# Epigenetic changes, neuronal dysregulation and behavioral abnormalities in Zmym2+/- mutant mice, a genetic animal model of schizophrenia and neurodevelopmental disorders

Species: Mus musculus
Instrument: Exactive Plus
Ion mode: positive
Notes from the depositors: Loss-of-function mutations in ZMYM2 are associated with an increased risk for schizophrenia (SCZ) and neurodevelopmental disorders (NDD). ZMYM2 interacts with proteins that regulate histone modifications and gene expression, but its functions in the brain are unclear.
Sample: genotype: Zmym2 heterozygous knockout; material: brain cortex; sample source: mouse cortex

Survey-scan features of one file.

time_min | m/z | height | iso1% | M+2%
3.79 | 251.164 | 1.1e5 | - | -
3.79 | 264.195 | 7.6e4 | - | -
3.79 | 309.203 | 7.0e5 | 18 | -
3.79 | 315.122 | 3.0e5 | 19 | -
3.79 | 337.104 | 2.2e5 | 17 | -
3.79 | 249.147 | 1.4e5 | 19 | -
3.79 | 332.315 | 1.0e5 | - | -
3.79 | 355.209 | 9.4e4 | - | -
3.79 | 296.219 | 9.3e4 | - | -
3.79 | 346.164 | 8.9e4 | - | -
3.80 | 227.200 | 6.1e5 | 14 | -
3.80 | 220.169 | 8.6e4 | - | -
3.81 | 225.091 | 1.8e5 | 17 | -
3.81 | 376.175 | 7.7e4 | - | -
3.81 | 295.190 | 3.0e5 | 17 | -
3.81 | 236.200 | 1.1e5 | - | -
3.82 | 371.240 | 6.3e5 | 19 | -
3.82 | 339.214 | 3.3e5 | 19 | -
3.82 | 341.128 | 2.5e5 | 23 | -
3.82 | 285.206 | 1.9e5 | 19 | -
3.82 | 307.188 | 1.4e5 | - | -
3.82 | 281.211 | 1.4e5 | - | -
3.82 | 370.331 | 1.3e5 | - | -
3.82 | 302.232 | 1.1e5 | - | -
3.82 | 242.284 | 9.1e4 | - | -
3.83 | 299.161 | 2.4e5 | 27 | -
3.83 | 238.144 | 2.0e5 | - | -
3.83 | 308.219 | 1.9e5 | 16 | -
3.83 | 326.232 | 1.8e5 | 26 | -
3.83 | 254.211 | 1.5e5 | - | -
3.83 | 228.268 | 1.4e5 | 24 | -
3.83 | 339.154 | 1.3e5 | 19 | -
3.83 | 286.274 | 1.2e5 | - | -
3.83 | 424.131 | 9.2e4 | - | -
3.83 | 402.150 | 8.2e4 | - | -
3.83 | 258.206 | 4.3e5 | 16 | -
3.83 | 318.300 | 2.8e5 | - | -
3.83 | 226.180 | 2.2e5 | - | -
3.83 | 280.188 | 2.1e5 | 17 | -
3.83 | 530.254 | 9.8e4 | 41 | -
3.83 | 333.145 | 8.6e4 | - | -
3.84 | 231.159 | 1.5e5 | - | -
3.84 | 824.390 | 1.4e5 | 35 | -
3.84 | 224.200 | 9.4e4 | - | -
3.84 | 351.215 | 8.7e4 | - | -
3.84 | 256.299 | 1.6e5 | 22 | -
3.84 | 227.163 | 1.0e5 | - | -
3.84 | 267.232 | 8.6e4 | - | -
3.84 | 300.253 | 7.3e4 | - | -
3.85 | 271.190 | 7.4e4 | - | -
3.85 | 316.248 | 7.3e4 | - | -
3.85 | 291.194 | 7.6e4 | - | -
3.85 | 417.319 | 7.3e4 | - | -
3.86 | 432.368 | 5.0e5 | 25 | -
3.86 | 407.233 | 1.1e5 | - | -
3.86 | 394.082 | 7.7e4 | - | -
3.86 | 480.191 | 7.5e4 | - | -
3.86 | 461.344 | 7.5e4 | - | -
3.87 | 225.148 | 5.9e5 | 15 | -
3.87 | 253.180 | 4.9e5 | 18 | -
3.87 | 265.141 | 3.3e5 | 16 | -
3.87 | 471.130 | 1.5e5 | 20 | -
3.87 | 367.188 | 1.3e5 | - | -
3.87 | 362.232 | 9.2e4 | - | -
3.87 | 524.569 | 9.1e4 | - | -
3.87 | 285.290 | 1.8e5 | - | -
3.87 | 221.117 | 6.3e5 | 17 | -
3.87 | 283.190 | 1.6e5 | 19 | -
3.87 | 287.123 | 1.6e5 | - | -
3.87 | 372.100 | 8.1e4 | - | -
3.88 | 272.258 | 1.9e5 | 19 | -
3.88 | 304.248 | 1.4e5 | - | -
3.88 | 706.327 | 5.1e5 | 34 | 10
3.88 | 558.420 | 1.4e5 | - | -
3.88 | 271.274 | 1.3e5 | - | -
3.88 | 242.211 | 1.2e5 | - | -
3.88 | 680.348 | 9.6e4 | - | -
3.88 | 272.221 | 9.1e4 | - | -
3.88 | 711.283 | 8.8e4 | - | -
3.89 | 228.196 | 4.1e5 | 19 | -
3.89 | 307.247 | 2.6e5 | 15 | -
3.89 | 316.284 | 1.8e5 | 18 | -
3.89 | 324.274 | 9.8e4 | - | -
3.89 | 524.580 | 9.5e4 | - | -
3.89 | 372.347 | 6.7e5 | 27 | -
3.89 | 348.274 | 3.0e5 | 20 | -
3.89 | 296.219 | 2.8e5 | 21 | -
3.89 | 388.341 | 1.4e5 | 24 | -
3.89 | 238.078 | 7.4e4 | - | -
3.91 | 452.244 | 3.1e5 | 32 | -
3.91 | 274.180 | 2.7e5 | 16 | -
3.91 | 392.300 | 2.7e5 | 24 | -
3.91 | 256.227 | 2.5e5 | 18 | -
3.91 | 310.235 | 2.3e5 | - | -
3.91 | 436.327 | 1.6e5 | 27 | -
3.91 | 299.221 | 1.1e5 | - | -
3.91 | 296.161 | 8.7e4 | - | -
3.91 | 265.178 | 1.6e5 | - | -
3.91 | 225.184 | 1.5e5 | - | -
3.91 | 516.208 | 1.3e5 | 45 | -
3.91 | 353.230 | 1.2e5 | - | -
3.92 | 270.315 | 1.9e5 | 20 | -
3.92 | 257.211 | 1.6e5 | 21 | -
3.92 | 301.284 | 3.4e5 | 19 | -
3.92 | 325.200 | 2.0e5 | 26 | -
3.92 | 328.320 | 2.0e5 | 18 | -
3.92 | 376.305 | 1.4e5 | - | -
3.92 | 284.222 | 7.5e4 | - | -
3.92 | 298.177 | 7.3e4 | - | -
3.93 | 332.279 | 1.5e5 | 17 | -
3.93 | 288.253 | 1.4e5 | 19 | -
3.93 | 323.219 | 1.1e5 | - | -
3.93 | 306.204 | 9.2e4 | - | -
3.93 | 303.138 | 8.9e4 | - | -
3.93 | 337.235 | 1.5e5 | - | -
3.93 | 310.271 | 7.7e4 | - | -
3.93 | 343.209 | 7.2e4 | - | -
3.93 | 359.182 | 7.1e4 | - | -
3.94 | 332.315 | 4.4e5 | 26 | -
3.94 | 458.180 | 1.6e5 | 31 | -
3.94 | 420.331 | 1.6e5 | 23 | -
3.94 | 792.363 | 1.4e5 | 41 | -
3.94 | 268.226 | 7.6e4 | - | -
3.94 | 239.127 | 1.0e5 | - | -
3.95 | 256.263 | 3.3e5 | 19 | -
3.95 | 294.206 | 2.8e5 | 25 | -
3.95 | 349.059 | 1.2e5 | - | -
3.95 | 309.205 | 5.4e5 | 20 | -
3.95 | 258.279 | 1.3e5 | - | -
3.95 | 464.358 | 9.3e4 | - | -
3.95 | 358.120 | 1.4e5 | 23 | -
3.95 | 341.231 | 1.0e5 | - | -
3.95 | 229.180 | 9.9e4 | - | -
3.96 | 269.172 | 4.5e5 | 15 | -
3.96 | 297.242 | 2.7e5 | 28 | -
3.96 | 350.305 | 1.7e5 | 22 | -
3.96 | 344.279 | 1.1e5 | - | -
3.96 | 358.258 | 8.4e4 | - | -
3.96 | 418.235 | 2.4e5 | - | -
3.96 | 374.362 | 1.7e5 | - | -
3.96 | 445.246 | 7.3e4 | - | -
3.97 | 387.193 | 7.3e5 | 23 | -
3.97 | 409.174 | 5.7e5 | 24 | -
3.97 | 404.219 | 9.4e4 | - | -
3.97 | 295.226 | 2.5e5 | 18 | -
3.97 | 425.149 | 1.2e5 | - | -
3.97 | 423.288 | 1.2e5 | - | -
3.97 | 270.206 | 8.4e4 | - | -
3.97 | 270.279 | 8.3e4 | - | -
3.97 | 236.059 | 7.6e4 | - | -
3.98 | 665.952 | 2.6e5 | 23 | 90
3.98 | 459.933 | 2.2e5 | 15 | -
3.98 | 616.463 | 1.2e5 | - | -
3.98 | 395.362 | 1.1e5 | 20 | -
3.98 | 669.946 | 1.1e5 | - | -
3.98 | 447.914 | 6.5e5 | 8 | 83
3.98 | 456.864 | 4.9e5 | 13 | 24
3.98 | 461.930 | 4.2e5 | 12 | 76
3.98 | 445.917 | 3.4e5 | 11 | -
3.98 | 272.258 | 2.6e5 | 21 | -
3.98 | 465.924 | 1.5e5 | - | -
3.98 | 663.955 | 1.3e5 | - | -
3.98 | 468.844 | 1.1e5 | - | -
3.99 | 300.325 | 1.2e5 | - | -
3.99 | 241.216 | 3.1e5 | 18 | -
3.99 | 451.908 | 2.3e5 | 11 | 25
3.99 | 470.841 | 1.1e5 | - | -
3.99 | 225.091 | 8.7e4 | - | -
3.99 | 305.247 | 8.3e4 | - | -
4.00 | 287.277 | 1.1e5 | - | -
4.01 | 257.174 | 5.1e5 | - | -
4.01 | 338.266 | 2.1e5 | 26 | -
4.01 | 227.248 | 1.8e5 | 20 | -
4.01 | 374.196 | 8.3e4 | - | -
4.01 | 310.201 | 2.6e5 | 18 | -
4.01 | 360.180 | 1.4e5 | 32 | -
4.01 | 315.156 | 8.3e4 | - | -
4.01 | 381.251 | 7.6e4 | - | -
4.02 | 286.274 | 5.5e5 | - | -
4.02 | 240.232 | 4.9e5 | 15 | -
4.02 | 382.316 | 1.3e5 | 21 | -
4.02 | 296.221 | 7.6e4 | - | -
4.02 | 311.221 | 1.0e5 | - | -
4.02 | 325.236 | 7.3e4 | - | -
4.03 | 267.195 | 2.7e5 | - | -
4.03 | 407.182 | 2.0e5 | 22 | -
4.03 | 384.394 | 1.5e5 | - | -
4.03 | 258.178 | 7.8e4 | - | -
4.03 | 221.153 | 5.5e5 | 18 | -
4.03 | 402.227 | 1.5e5 | - | -
4.03 | 399.271 | 3.4e5 | - | -
4.03 | 327.252 | 2.3e5 | 17 | -
4.03 | 265.216 | 2.2e5 | 20 | -
4.03 | 330.264 | 9.3e4 | - | -
4.04 | 367.245 | 6.2e5 | - | -
4.04 | 314.305 | 9.9e4 | - | -
4.04 | 362.290 | 7.9e4 | - | -
4.04 | 291.195 | 4.2e5 | 23 | -
4.04 | 594.160 | 2.3e5 | 32 | 10
4.04 | 313.237 | 2.0e5 | 24 | -
4.04 | 271.226 | 1.6e5 | 21 | -
4.04 | 289.177 | 1.3e5 | 19 | -
4.04 | 279.194 | 1.2e5 | - | -
4.05 | 331.188 | 7.0e5 | 19 | -
4.05 | 346.331 | 4.0e5 | 20 | -
4.05 | 249.184 | 3.0e5 | 19 | -
4.05 | 283.226 | 1.6e5 | 18 | -
4.05 | 340.247 | 1.5e5 | - | -
4.05 | 294.206 | 1.2e5 | - | -
4.05 | 315.135 | 8.7e4 | - | -
4.05 | 384.139 | 8.0e4 | - | -
4.05 | 324.287 | 7.1e4 | - | -
4.05 | 236.083 | 7.1e4 | - | -
4.05 | 238.144 | 5.4e5 | 17 | -
4.05 | 308.221 | 2.0e5 | - | -
4.05 | 512.244 | 1.6e5 | 42 | -
4.05 | 368.249 | 1.4e5 | - | -
4.05 | 309.242 | 1.2e5 | 19 | -
4.05 | 239.200 | 1.2e5 | - | -
4.05 | 347.183 | 8.3e4 | - | -
4.06 | 238.067 | 4.7e5 | - | -
4.06 | 341.093 | 1.6e5 | 26 | -
4.06 | 440.277 | 1.4e5 | 29 | -
4.06 | 305.219 | 1.3e5 | - | -
4.06 | 450.321 | 1.1e5 | 25 | -
4.06 | 432.310 | 8.9e4 | 40 | -
4.07 | 413.287 | 8.0e4 | - | -
4.07 | 236.059 | 7.8e4 | - | -
4.07 | 413.229 | 7.5e4 | - | -
4.08 | 313.143 | 2.4e5 | 27 | -
4.08 | 269.211 | 2.3e5 | 17 | -
4.08 | 286.238 | 1.6e5 | - | -
4.08 | 242.284 | 1.4e5 | - | -
4.08 | 335.125 | 8.2e4 | - | -
4.08 | 346.135 | 4.0e5 | 22 | 13
4.08 | 332.119 | 2.5e5 | - | -
4.08 | 281.050 | 1.7e5 | - | -
4.08 | 355.368 | 1.7e5 | - | -
4.08 | 315.092 | 1.2e5 | - | -
4.09 | 224.062 | 2.4e5 | - | -
4.09 | 298.081 | 1.7e5 | - | -
4.09 | 299.079 | 1.3e5 | - | -
4.09 | 339.373 | 1.0e5 | 29 | -
4.09 | 306.204 | 9.3e4 | - | -
4.09 | 310.235 | 4.3e5 | 15 | -
4.09 | 320.255 | 3.7e5 | 17 | -
4.09 | 298.274 | 3.1e5 | 23 | -
4.09 | 263.200 | 2.2e5 | 20 | -
4.09 | 674.504 | 1.1e5 | - | -
4.10 | 288.253 | 3.7e5 | 19 | -
4.10 | 228.268 | 2.2e5 | 16 | -
4.11 | 253.179 | 1.8e5 | - | -
4.11 | 271.190 | 4.8e5 | 17 | -
4.11 | 243.138 | 1.6e5 | 21 | -
4.12 | 344.315 | 7.2e5 | 23 | -
4.12 | 253.143 | 1.1e5 | - | -
4.12 | 358.295 | 8.0e4 | - | -
4.12 | 390.087 | 7.7e4 | - | -
4.12 | 284.222 | 3.4e5 | 19 | -
4.12 | 396.103 | 2.0e5 | 12 | -
4.12 | 317.114 | 1.2e5 | 24 | -
4.12 | 310.201 | 6.5e5 | 21 | -
4.12 | 311.126 | 4.8e5 | 14 | -
4.12 | 514.223 | 1.3e5 | 30 | -
4.13 | 257.211 | 9.3e4 | - | -
4.13 | 298.346 | 3.7e5 | 20 | -
4.13 | 315.195 | 2.0e5 | 23 | -
4.13 | 244.227 | 1.9e5 | - | -
4.13 | 300.289 | 1.8e5 | - | -
4.13 | 241.263 | 1.5e5 | - | -
4.13 | 374.326 | 1.4e5 | 23 | -
4.13 | 380.277 | 1.2e5 | 27 | -
4.13 | 481.081 | 7.4e4 | - | -
4.15 | 251.200 | 2.4e5 | 15 | -
4.15 | 259.190 | 2.4e5 | 16 | -
4.15 | 369.261 | 1.5e5 | - | -
4.15 | 524.576 | 9.0e4 | - | -
4.15 | 266.209 | 7.7e4 | - | -
4.15 | 340.284 | 7.6e4 | - | -
4.15 | 269.247 | 6.3e5 | 21 | -
4.15 | 249.185 | 4.6e5 | 16 | -
4.15 | 351.250 | 1.3e5 | - | -
4.16 | 318.300 | 2.5e5 | 17 | -
4.16 | 222.182 | 1.1e5 | - | -
4.16 | 352.321 | 1.0e5 | 25 | -
4.16 | 414.321 | 8.6e4 | 24 | -
4.16 | 354.261 | 8.2e4 | - | -
4.16 | 296.258 | 7.9e4 | - | -
4.17 | 398.287 | 9.3e4 | - | -
4.17 | 226.216 | 2.2e5 | 17 | -
4.17 | 481.384 | 1.7e5 | 38 | -
4.17 | 293.173 | 1.5e5 | 22 | -
4.17 | 315.156 | 8.3e4 | - | -
4.18 | 525.411 | 2.1e5 | - | -
4.18 | 552.410 | 1.3e5 | 33 | -
4.18 | 293.208 | 4.5e5 | 20 | -
4.18 | 508.384 | 3.7e5 | 32 | -
4.18 | 253.216 | 3.1e5 | 16 | -
4.18 | 360.347 | 2.0e5 | 25 | -
4.18 | 569.437 | 1.5e5 | 41 | -
4.18 | 316.301 | 1.4e5 | - | -
4.18 | 235.205 | 1.0e5 | - | -
4.19 | 271.226 | 3.1e5 | 23 | -
4.19 | 225.221 | 1.4e5 | - | -
4.19 | 284.295 | 1.4e5 | 18 | -
4.19 | 267.172 | 5.4e5 | 14 | -
4.19 | 316.305 | 1.2e5 | - | -
4.20 | 343.131 | 2.2e5 | 16 | -
4.20 | 321.149 | 2.0e5 | 22 | -
4.20 | 316.194 | 3.3e5 | 18 | -
4.20 | 329.316 | 1.6e5 | 31 | -
4.20 | 339.251 | 1.1e5 | - | -
4.20 | 428.109 | 7.4e4 | - | -
4.20 | 273.185 | 4.1e5 | 18 | -
4.20 | 280.263 | 1.6e5 | - | -
4.20 | 355.109 | 8.9e4 | 29 | -
4.21 | 361.222 | 2.0e5 | 22 | -
4.22 | 383.204 | 1.8e5 | - | -
4.22 | 372.347 | 1.1e5 | - | -
4.22 | 360.274 | 8.1e4 | - | -
4.23 | 404.301 | 1.3e5 | 27 | -
4.23 | 317.157 | 8.5e4 | - | -
4.23 | 448.327 | 8.1e4 | - | -
4.24 | 372.311 | 7.3e5 | 23 | -
4.24 | 267.195 | 5.4e5 | 18 | -
4.24 | 307.188 | 5.1e5 | 20 | -
4.24 | 298.274 | 9.3e4 | 25 | -
4.24 | 584.323 | 7.8e4 | 29 | -
4.24 | 371.240 | 3.0e5 | - | -
4.24 | 308.279 | 1.6e5 | - | -
4.24 | 302.232 | 1.5e5 | - | -
4.24 | 366.285 | 1.4e5 | - | -
4.24 | 436.129 | 8.4e4 | - | -
4.24 | 329.169 | 1.9e5 | 20 | -
4.25 | 414.147 | 1.0e5 | - | -
4.25 | 318.300 | 1.3e5 | 19 | -
4.27 | 358.331 | 8.8e4 | 27 | -
4.27 | 313.177 | 7.7e4 | 26 | -
4.27 | 299.162 | 7.3e4 | - | -
4.28 | 257.211 | 3.3e5 | 17 | -
4.28 | 510.286 | 2.0e5 | 26 | -
4.28 | 275.221 | 2.0e5 | 20 | -
4.28 | 295.188 | 1.6e5 | 14 | -
4.28 | 340.215 | 8.3e4 | 24 | -
4.28 | 275.237 | 3.8e5 | 19 | -
4.28 | 421.232 | 1.1e5 | - | -
4.28 | 457.304 | 2.2e5 | 23 | -
4.28 | 252.159 | 1.4e5 | 16 | -
4.29 | 237.148 | 1.5e5 | 17 | -
4.29 | 316.285 | 1.5e5 | 24 | -
4.29 | 311.258 | 1.5e5 | 22 | -
4.29 | 502.316 | 1.1e5 | 30 | -
4.29 | 485.289 | 7.1e4 | 40 | -
4.29 | 315.193 | 1.1e5 | - | -
4.30 | 377.266 | 1.6e5 | 22 | -
4.30 | 535.354 | 1.2e5 | - | -
4.30 | 255.279 | 5.2e5 | 17 | -
4.30 | 293.174 | 4.5e5 | 20 | -
4.30 | 315.156 | 2.1e5 | 20 | -
4.30 | 403.209 | 1.4e5 | - | -
4.31 | 314.305 | 1.7e5 | 22 | -
4.31 | 367.245 | 1.5e5 | 23 | -
4.32 | 247.227 | 3.4e5 | 17 | -
4.32 | 279.279 | 1.4e5 | 24 | -
4.32 | 275.258 | 8.7e4 | - | -
4.32 | 291.253 | 3.2e5 | 20 | -
4.32 | 255.232 | 2.7e5 | 17 | -
4.32 | 354.336 | 2.4e5 | 28 | -
4.32 | 292.284 | 9.5e4 | - | -
4.32 | 416.337 | 9.5e4 | - | -
4.32 | 308.279 | 2.1e5 | 17 | -
4.33 | 372.347 | 1.5e5 | - | -
4.33 | 237.221 | 1.4e5 | 24 | -
4.33 | 352.305 | 1.3e5 | - | -
4.33 | 329.211 | 9.9e4 | - | -
4.33 | 396.331 | 1.7e5 | 25 | -
4.33 | 258.242 | 8.6e4 | - | -
4.34 | 440.358 | 1.7e5 | 23 | -
4.34 | 484.384 | 1.5e5 | 35 | -
4.34 | 528.410 | 1.5e5 | 26 | -
4.34 | 335.278 | 7.7e4 | - | -
4.34 | 341.268 | 1.6e5 | - | -
4.34 | 312.253 | 1.4e5 | 25 | -
4.34 | 315.173 | 1.3e5 | 26 | -
4.35 | 572.436 | 1.1e5 | - | -
4.35 | 616.462 | 9.3e4 | 46 | -
4.35 | 356.278 | 1.3e5 | - | -
4.35 | 301.216 | 9.9e4 | - | -
4.35 | 736.355 | 7.9e4 | - | -
4.36 | 416.267 | 2.5e5 | 21 | -
4.36 | 352.318 | 2.2e5 | 33 | -
4.36 | 427.303 | 1.6e5 | - | -
4.36 | 268.263 | 1.4e5 | 22 | -
4.36 | 391.106 | 9.3e4 | - | -
4.36 | 443.204 | 8.3e4 | - | -
4.36 | 400.167 | 7.9e4 | - | -
4.36 | 393.308 | 6.4e5 | 23 | -
4.36 | 396.280 | 3.4e5 | - | -
4.36 | 299.258 | 2.7e5 | - | -
4.36 | 336.310 | 2.0e5 | 18 | -
